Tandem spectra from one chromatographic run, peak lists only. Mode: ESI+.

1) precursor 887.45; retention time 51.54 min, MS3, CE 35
{"masses": [471.257, 552.395, 570.353, 572.274, 641.315, 643.416, 661.466, 717.429, 745.406, 770.448, 788.275, 816.396, 859.515, 869.412], "heights": [24.2, 16.7, 22.0, 17.1, 15.2, 71.6, 14.3, 27.9, 18.5, 26.2, 30.4, 28.5, 100.0, 85.5]}

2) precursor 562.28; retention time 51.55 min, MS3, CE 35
{"masses": [245.044, 318.105, 349.268, 392.245, 415.261, 420.288, 443.211, 463.313, 475.053, 491.252, 493.313, 517.373, 534.275, 544.417], "heights": [5.1, 4.8, 4.6, 13.1, 7.3, 13.4, 6.4, 21.9, 4.4, 23.6, 3.5, 10.5, 100.0, 19.2]}

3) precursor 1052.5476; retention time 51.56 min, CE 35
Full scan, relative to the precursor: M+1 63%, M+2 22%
{"masses": [471.320, 491.302, 562.409, 570.367, 641.407, 643.377, 717.444, 735.396, 788.436, 806.393, 859.529, 869.372, 887.405, 1034.529], "heights": [4.5, 17.2, 6.0, 11.4, 2.5, 2.1, 2.1, 100.0, 11.4, 26.8, 4.3, 2.9, 49.0, 5.7]}

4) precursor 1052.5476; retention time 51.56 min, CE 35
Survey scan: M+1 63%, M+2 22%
{"masses": [491.281, 492.416, 570.317, 571.395, 735.359, 736.438, 788.483, 789.404, 806.451, 807.430, 887.408, 888.526, 1034.530, 1035.602], "heights": [20.7, 11.8, 13.3, 6.9, 100.0, 78.9, 7.4, 8.9, 26.2, 25.2, 39.0, 48.6, 4.3, 5.7]}

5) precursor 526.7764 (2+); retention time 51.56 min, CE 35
{"masses": [166.085, 247.019, 265.202, 318.130, 430.369, 444.248, 491.310, 503.708, 562.288, 735.440, 788.374, 806.395, 887.454, 935.622], "heights": [6.6, 5.3, 3.3, 9.8, 3.1, 19.6, 61.9, 2.6, 72.6, 28.9, 22.5, 4.1, 100.0, 2.2]}

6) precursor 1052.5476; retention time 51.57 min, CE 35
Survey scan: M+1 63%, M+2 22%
{"masses": [491.319, 492.297, 493.346, 571.321, 735.423, 736.396, 737.477, 789.449, 806.409, 807.430, 808.424, 887.641, 888.499, 889.536], "heights": [15.1, 13.5, 6.1, 8.1, 31.3, 100.0, 58.1, 10.8, 7.1, 29.5, 20.3, 13.2, 47.4, 42.2]}

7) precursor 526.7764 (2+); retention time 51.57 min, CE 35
{"masses": [166.038, 246.991, 318.172, 444.334, 491.311, 492.340, 562.262, 563.246, 735.364, 736.527, 788.360, 789.423, 887.491, 888.514], "heights": [9.3, 7.4, 15.6, 28.1, 61.9, 14.0, 72.7, 17.8, 25.4, 8.0, 19.3, 9.2, 100.0, 35.3]}

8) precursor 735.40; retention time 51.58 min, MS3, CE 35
{"masses": [227.073, 326.241, 425.280, 453.322, 471.346, 491.293, 542.436, 552.454, 570.385, 638.568, 717.513], "heights": [8.8, 23.3, 8.3, 7.3, 12.9, 100.0, 10.3, 5.1, 90.4, 2.7, 7.1]}

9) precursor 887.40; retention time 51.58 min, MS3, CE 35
{"masses": [471.285, 562.372, 570.316, 641.420, 643.391, 661.389, 717.413, 745.617, 770.356, 788.401, 816.457, 842.211, 859.439, 869.475], "heights": [19.5, 16.9, 14.8, 32.3, 74.1, 15.3, 40.7, 41.3, 31.0, 44.1, 36.4, 20.7, 66.8, 100.0]}

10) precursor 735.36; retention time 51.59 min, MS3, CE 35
{"masses": [227.187, 326.147, 425.162, 452.678, 453.292, 471.261, 473.313, 491.251, 542.258, 552.578, 570.360, 638.394, 717.464], "heights": [9.0, 31.8, 11.7, 3.7, 11.4, 8.1, 2.7, 86.0, 9.0, 3.2, 100.0, 3.2, 6.3]}

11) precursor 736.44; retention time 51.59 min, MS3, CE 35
{"masses": [227.009, 326.112, 327.133, 426.476, 454.273, 471.384, 472.385, 491.251, 492.237, 543.281, 570.391, 571.337, 700.623, 718.479], "heights": [9.8, 25.2, 14.5, 8.0, 6.1, 14.2, 14.8, 70.4, 78.2, 17.4, 34.1, 100.0, 6.2, 12.5]}

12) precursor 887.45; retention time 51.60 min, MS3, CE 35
{"masses": [425.383, 471.254, 562.391, 570.368, 625.438, 643.345, 661.309, 717.419, 742.185, 745.650, 788.430, 816.331, 859.499, 869.445], "heights": [10.7, 25.3, 21.6, 24.5, 32.0, 61.6, 13.8, 34.5, 14.2, 8.7, 36.5, 21.4, 100.0, 59.5]}

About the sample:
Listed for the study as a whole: food metagenome, blank sample
Instrument: LTQ-FT (Thermo Fisher Scientific)
Run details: food: Cheeses (processed); organism: food metagenome
Project: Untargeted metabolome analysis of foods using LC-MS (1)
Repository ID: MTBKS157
